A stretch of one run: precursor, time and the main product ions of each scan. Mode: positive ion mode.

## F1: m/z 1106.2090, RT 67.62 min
553.0267[1.00]; 553.7026[0.93]; 554.3948[0.36]

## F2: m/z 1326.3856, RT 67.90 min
149.0440[0.04]; 163.0605[0.05]; 207.0304[0.05]; 207.0683[0.06]; 223.0637[0.08]; 224.0637[0.03]; 225.0441[0.04]; 237.0789[1.00]; 238.0792[0.34]; 239.0753[0.27]; 311.0977[0.04]

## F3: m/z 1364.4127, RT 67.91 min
455.4608[0.24]; 711.4833[0.16]; 724.4532[0.15]; 754.6731[0.23]; 793.6028[0.19]; 813.5541[0.25]; 1115.1146[0.21]; 1124.9855[0.40]; 1129.1969[0.28]; 1147.8402[0.27]; 1189.0664[0.41]; 1196.0297[0.24]; 1203.4401[0.26]; 1224.1868[0.17]; 1274.3148[0.22]; 1276.1483[0.46]; 1277.0806[1.00]; 1287.2336[0.16]; 1290.1042[0.24]; 1305.1765[0.32]; 1306.0654[0.25]; 1307.7648[0.25]; 1312.5306[0.40]; 1319.0736[0.32]; 1321.1343[0.25]; 1347.1387[0.49]; 1348.3911[0.41]; 1349.2336[0.30]

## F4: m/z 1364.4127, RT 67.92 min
518.9250[0.07]; 579.1351[0.08]; 674.6144[0.08]; 754.6774[0.18]; 767.5940[0.07]; 811.8627[0.09]; 812.7343[0.55]; 853.1246[0.06]; 938.8209[0.07]; 939.9524[0.06]; 1053.8470[0.08]; 1074.2985[0.06]; 1091.6542[0.07]; 1100.1644[0.09]; 1150.2075[0.07]; 1201.6334[0.06]; 1202.3097[0.14]; 1227.0890[0.09]; 1264.5270[0.10]; 1275.2140[0.30]; 1276.1528[0.28]; 1300.8745[0.09]; 1302.0793[0.11]; 1304.1588[0.12]; 1320.1821[0.14]; 1328.4059[0.07]; 1329.2119[0.09]; 1346.3478[1.00]

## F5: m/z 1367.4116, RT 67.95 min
325.9514[0.10]; 461.0340[0.16]; 703.5103[0.26]; 757.6946[0.26]; 761.7061[0.27]; 767.6010[0.23]; 785.5990[0.25]; 803.9867[0.17]; 815.7906[1.00]; 1007.9740[0.16]; 1116.2413[0.19]; 1133.6569[0.65]; 1139.2770[0.46]; 1197.2423[0.59]; 1205.1978[0.15]; 1245.0356[0.50]; 1260.8156[0.16]; 1277.2374[0.76]; 1279.1510[0.52]; 1280.2064[0.17]; 1306.5421[0.06]; 1307.6271[0.26]; 1323.3394[0.38]; 1331.5623[0.17]; 1339.8040[0.47]; 1349.0184[0.45]; 1349.8373[0.31]; 1354.3583[0.53]

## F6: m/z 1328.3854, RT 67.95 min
163.0599[0.05]; 207.0292[0.04]; 207.0678[0.08]; 209.0655[0.04]; 223.0634[0.08]; 224.0628[0.05]; 225.0551[0.05]; 237.0788[1.00]; 238.0794[0.44]; 239.0753[0.50]; 240.0769[0.09]; 268.3358[0.03]; 281.0482[0.03]; 311.0946[0.04]; 312.0995[0.03]; 313.0941[0.05]

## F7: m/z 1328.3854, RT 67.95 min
1057.3633[0.03]; 1277.7848[0.06]; 1279.2455[1.00]

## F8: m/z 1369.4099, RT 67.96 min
429.3268[0.43]; 547.5010[0.42]; 552.8541[0.37]; 757.7700[0.32]; 792.0188[0.68]; 816.7930[0.43]; 861.7622[0.35]; 869.3629[0.46]; 966.2064[0.41]; 982.8774[0.46]; 1080.5565[0.48]; 1101.2944[0.55]; 1113.3026[0.44]; 1147.0098[0.32]; 1213.0054[0.36]; 1268.9581[0.92]; 1280.2245[0.41]; 1281.1511[0.70]; 1281.9272[0.37]; 1284.4449[0.45]; 1287.5708[0.40]; 1310.2389[1.00]; 1320.4897[0.96]; 1336.3517[0.55]; 1350.0750[0.96]; 1351.4716[0.84]; 1352.1628[0.48]; 1353.2917[0.34]

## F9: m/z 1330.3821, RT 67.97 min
1057.4519[0.01]; 1059.4344[0.01]; 1279.4532[0.01]; 1280.6282[0.07]; 1281.3622[0.28]; 1330.3965[1.00]

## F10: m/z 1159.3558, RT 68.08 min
237.0789[0.23]; 238.0792[0.05]; 296.3307[0.05]; 300.3254[0.08]; 356.3875[0.05]; 552.6066[0.63]; 608.6692[1.00]

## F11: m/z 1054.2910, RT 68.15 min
147.0654[0.28]; 149.0447[0.60]; 207.0320[0.22]; 221.0841[1.00]; 222.0849[0.21]; 225.0426[0.39]; 226.0437[0.09]; 239.0947[0.25]; 266.9986[0.22]; 281.0508[0.90]; 282.0513[0.29]; 285.0093[0.25]; 286.0087[0.09]; 299.0610[0.48]; 300.0619[0.18]; 326.9654[0.13]; 341.0172[0.66]; 342.0178[0.28]; 344.9753[0.11]; 355.0692[0.96]; 356.0699[0.48]; 359.0280[0.34]; 360.0280[0.17]; 400.9839[0.17]; 401.9832[0.09]; 415.0360[0.29]; 416.0368[0.20]; 429.0882[0.09]

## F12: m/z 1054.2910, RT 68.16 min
147.0656[0.24]; 149.0447[0.47]; 167.0550[0.05]; 207.0321[0.21]; 209.0114[0.05]; 221.0843[0.83]; 225.0427[0.35]; 239.0949[0.19]; 266.9987[0.21]; 281.0509[0.87]; 285.0095[0.25]; 295.1030[0.05]; 299.0612[0.42]; 324.9863[0.03]; 326.9655[0.11]; 341.0175[0.62]; 344.9760[0.11]; 355.0695[1.00]; 359.0284[0.34]; 400.9839[0.17]; 415.0366[0.32]; 418.9953[0.04]; 429.0884[0.14]; 460.9505[0.03]; 475.0013[0.05]

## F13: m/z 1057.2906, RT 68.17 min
147.0655[0.34]; 149.0448[0.73]; 207.0321[0.26]; 221.0842[1.00]; 222.0847[0.35]; 223.0802[0.22]; 225.0427[0.43]; 239.0948[0.23]; 266.9988[0.22]; 281.0509[0.86]; 282.0513[0.43]; 283.0483[0.28]; 285.0095[0.24]; 299.0612[0.46]; 300.0622[0.24]; 301.0587[0.17]; 341.0174[0.52]; 342.0181[0.34]; 343.0155[0.29]; 355.0695[0.79]; 356.0701[0.58]; 357.0674[0.47]; 359.0284[0.27]; 360.0288[0.19]; 361.0258[0.16]; 415.0363[0.22]; 416.0369[0.18]; 417.0350[0.16]

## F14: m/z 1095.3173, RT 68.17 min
329.0987[0.33]; 366.3456[0.34]; 389.0840[0.42]; 430.1371[0.32]; 450.2315[0.30]; 468.4890[0.27]; 486.5680[0.53]; 503.4014[0.28]; 510.5936[0.34]; 517.0797[0.27]; 518.4454[0.30]; 627.5883[0.35]; 633.3630[0.33]; 647.6838[0.27]; 735.8191[0.58]; 773.7474[0.37]; 783.3464[0.45]; 886.9312[0.31]; 918.6365[0.37]; 933.6612[0.25]; 968.9716[0.33]; 1022.1529[0.40]; 1036.2214[0.40]; 1037.8761[0.57]; 1055.0762[0.33]; 1061.8781[0.37]; 1078.0626[0.89]; 1079.0549[1.00]

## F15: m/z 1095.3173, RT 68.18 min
388.1899[0.23]; 389.1115[0.17]; 430.3392[0.14]; 487.5601[0.14]; 490.4159[0.32]; 735.6703[0.14]; 772.7333[0.14]; 843.0083[0.13]; 853.8304[0.13]; 870.0691[0.15]; 907.7696[0.15]; 989.8268[0.12]; 1008.1964[0.12]; 1032.0399[0.16]; 1034.3412[0.27]; 1035.2738[0.13]; 1037.2103[0.18]; 1038.2013[0.38]; 1038.9602[0.17]; 1050.6604[0.12]; 1053.1013[0.26]; 1059.2310[0.16]; 1060.1218[0.12]; 1064.6675[0.16]; 1068.1614[0.14]; 1077.2408[1.00]; 1077.9928[0.44]; 1078.7140[0.18]

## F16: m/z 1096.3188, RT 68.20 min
364.7291[0.44]; 390.0757[0.63]; 426.0250[0.47]; 475.4285[0.45]; 487.4350[0.77]; 512.3090[0.50]; 604.6539[0.96]; 622.9204[0.63]; 633.8192[1.00]; 634.5303[0.47]; 648.9788[0.57]; 690.8573[0.45]; 712.8404[0.45]; 829.9418[0.44]; 949.7672[0.59]; 954.9713[0.60]; 959.7320[0.57]; 965.8735[0.73]; 991.6387[0.67]; 996.0135[0.95]; 1009.8644[0.62]; 1037.7535[0.67]; 1053.0389[0.58]; 1057.1030[0.77]; 1079.9613[0.96]; 1081.1215[0.98]; 1081.8440[0.52]; 1087.2468[0.71]

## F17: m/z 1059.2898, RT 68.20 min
147.0655[0.44]; 149.0447[0.83]; 151.0413[0.24]; 207.0320[0.28]; 221.0842[1.00]; 222.0846[0.50]; 223.0806[0.53]; 225.0427[0.50]; 239.0948[0.25]; 281.0509[0.79]; 282.0512[0.51]; 283.0479[0.65]; 284.0484[0.25]; 285.0090[0.23]; 299.0613[0.44]; 300.0618[0.31]; 301.0591[0.35]; 341.0173[0.42]; 342.0180[0.38]; 343.0151[0.54]; 344.0157[0.30]; 355.0693[0.63]; 356.0700[0.57]; 357.0672[0.82]; 358.0678[0.44]; 359.0346[0.23]; 361.0257[0.28]; 417.0347[0.30]

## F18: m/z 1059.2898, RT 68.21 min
266.9988[0.16]; 267.9762[0.10]; 269.0007[0.13]; 281.0798[0.37]; 282.0857[0.29]; 283.0533[0.38]; 284.0684[0.17]; 285.0431[0.10]; 341.0551[0.13]; 342.0671[0.12]; 343.0422[0.17]; 344.0754[0.10]; 355.1151[0.69]; 356.1263[0.69]; 357.1161[1.00]; 358.1143[0.56]; 359.1015[0.25]; 429.1885[0.20]; 430.1524[0.29]; 431.1307[0.47]; 432.1254[0.36]; 433.1437[0.18]; 503.1928[0.13]; 504.1968[0.20]; 505.1837[0.36]; 506.1791[0.35]; 507.1773[0.20]; 1042.1765[0.15]

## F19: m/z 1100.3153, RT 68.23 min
237.1833[0.10]; 355.1642[0.08]; 366.8187[0.07]; 490.4770[0.43]; 518.5107[0.25]; 611.6816[0.08]; 658.8680[0.08]; 669.0188[0.07]; 713.9314[0.07]; 743.9422[0.07]; 755.4127[0.07]; 824.8355[0.08]; 899.6641[0.09]; 938.2156[0.09]; 1012.1834[0.21]; 1039.9952[0.17]; 1050.3732[0.14]; 1051.4291[1.00]; 1064.3529[0.07]; 1068.3990[0.07]; 1069.9592[0.08]; 1071.3284[0.11]; 1077.9916[0.07]; 1082.1639[0.31]; 1083.1544[0.09]; 1083.8877[0.08]; 1085.9922[0.07]; 1091.7831[0.13]

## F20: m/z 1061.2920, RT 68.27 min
147.0652[0.31]; 149.0447[0.79]; 151.0419[0.36]; 221.0839[1.00]; 222.0849[0.46]; 223.0802[0.66]; 224.0816[0.27]; 225.0427[0.41]; 227.0394[0.28]; 281.0511[0.58]; 282.0504[0.46]; 283.0476[0.80]; 284.0490[0.31]; 287.0068[0.27]; 299.0597[0.26]; 301.0592[0.37]; 342.0181[0.29]; 343.0158[0.54]; 344.0162[0.33]; 345.0119[0.31]; 355.0698[0.36]; 356.0698[0.33]; 357.0672[0.77]; 358.0673[0.54]; 359.0618[0.35]; 361.0265[0.29]; 417.0332[0.26]; 1046.2107[0.32]

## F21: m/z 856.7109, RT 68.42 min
183.9922[1.00]; 838.9380[0.04]

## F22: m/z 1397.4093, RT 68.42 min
149.0448[0.03]; 163.0602[0.06]; 207.0683[0.08]; 221.0835[0.03]; 223.0635[0.11]; 225.0432[0.03]; 237.0790[1.00]; 238.0796[0.20]; 239.0759[0.09]; 281.0507[0.04]; 311.0973[0.05]

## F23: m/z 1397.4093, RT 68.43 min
163.0606[0.04]; 207.0683[0.07]; 223.0634[0.10]; 225.0417[0.04]; 237.0791[1.00]; 238.0795[0.21]; 281.0507[0.03]; 311.0983[0.05]

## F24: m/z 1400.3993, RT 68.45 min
149.0448[0.05]; 207.0325[0.05]; 207.0681[0.13]; 223.0629[0.13]; 224.0645[0.03]; 225.0431[0.04]; 225.0606[0.03]; 237.0788[1.00]; 238.0792[0.31]; 239.0755[0.24]; 240.0753[0.03]

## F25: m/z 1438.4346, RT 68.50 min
561.5249[0.30]; 563.6080[0.30]; 589.6382[0.85]; 601.4489[0.20]; 603.7831[0.53]; 732.1996[0.16]; 833.5934[0.38]; 835.5859[0.31]; 837.6515[0.17]; 843.8811[0.22]; 849.6289[1.00]; 850.4729[0.42]; 855.7860[0.25]; 861.4969[0.16]; 863.6294[0.69]; 865.5005[0.24]; 875.7261[0.56]; 876.6262[0.22]; 877.7129[0.19]; 1103.9425[0.30]; 1143.7953[0.25]; 1274.8857[0.18]; 1275.5106[0.22]; 1379.2791[0.26]; 1402.2106[0.19]; 1403.0590[0.38]; 1416.7849[0.72]; 1420.2185[0.60]

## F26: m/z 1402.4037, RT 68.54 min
154.0168[0.04]; 163.0606[0.06]; 207.0678[0.12]; 209.0648[0.06]; 223.0629[0.11]; 225.0597[0.06]; 234.9973[0.04]; 237.0790[1.00]; 238.0792[0.50]; 239.0758[0.42]; 240.0779[0.10]; 297.7495[0.04]; 315.8095[0.04]; 408.2867[0.04]; 434.6888[0.04]; 547.5833[0.04]; 614.9679[0.04]; 615.9216[0.04]; 617.3282[0.05]; 640.1147[0.05]; 668.0437[0.05]; 668.4736[0.04]; 817.8212[0.04]; 820.7318[0.04]; 979.0424[0.04]; 1119.0884[0.04]; 1294.6697[0.04]; 1337.0808[0.04]

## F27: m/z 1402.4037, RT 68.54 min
1129.2946[0.03]; 1130.4093[0.03]; 1131.4186[0.04]; 1352.0194[0.10]; 1353.2660[1.00]; 1402.3912[0.27]

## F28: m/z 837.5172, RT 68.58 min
340.0447[0.13]; 445.5366[0.55]; 463.5161[1.00]; 778.7132[0.11]; 819.9216[0.03]; 820.6521[0.09]

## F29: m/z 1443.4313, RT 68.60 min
811.8022[0.14]; 822.8060[0.10]; 838.6265[0.18]; 849.2876[0.23]; 851.6385[0.21]; 853.7773[0.15]; 861.7633[0.19]; 865.9061[0.11]; 871.4587[0.14]; 878.7764[0.13]; 906.7163[0.12]; 953.0640[0.28]; 1147.8553[0.13]; 1191.8345[0.11]; 1222.2958[0.11]; 1249.1628[0.26]; 1267.9066[0.15]; 1280.8606[0.26]; 1354.2679[0.17]; 1355.0100[1.00]; 1356.0198[0.46]; 1383.2472[0.40]; 1385.1580[0.11]; 1394.4219[0.12]; 1399.5637[0.20]; 1408.2875[0.12]; 1425.2170[0.11]; 1426.2100[0.16]

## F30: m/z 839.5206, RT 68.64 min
340.0130[0.14]; 340.9875[0.08]; 342.0059[0.13]; 445.4824[0.50]; 446.5379[0.33]; 447.5399[0.57]; 463.5063[1.00]; 464.5584[0.51]; 465.5287[0.97]; 563.6250[0.08]; 564.5979[0.19]; 654.6099[0.07]; 761.6348[0.04]; 762.6002[0.13]; 779.0717[0.07]; 779.7343[0.33]; 780.7329[0.59]; 781.8420[0.04]; 791.7574[0.05]; 792.6420[0.20]; 795.8091[0.10]; 796.8204[0.06]; 821.2516[0.12]; 821.9359[0.15]; 822.5787[0.29]

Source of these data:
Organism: Homo sapiens
Mass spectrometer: LTQ Orbitrap Velos
Treatment: MERS-CoV expressing RFP infection
Material: Calu-3 2B4 cells
Time: 12 hours
Method: lipidomics, positive mode
Project: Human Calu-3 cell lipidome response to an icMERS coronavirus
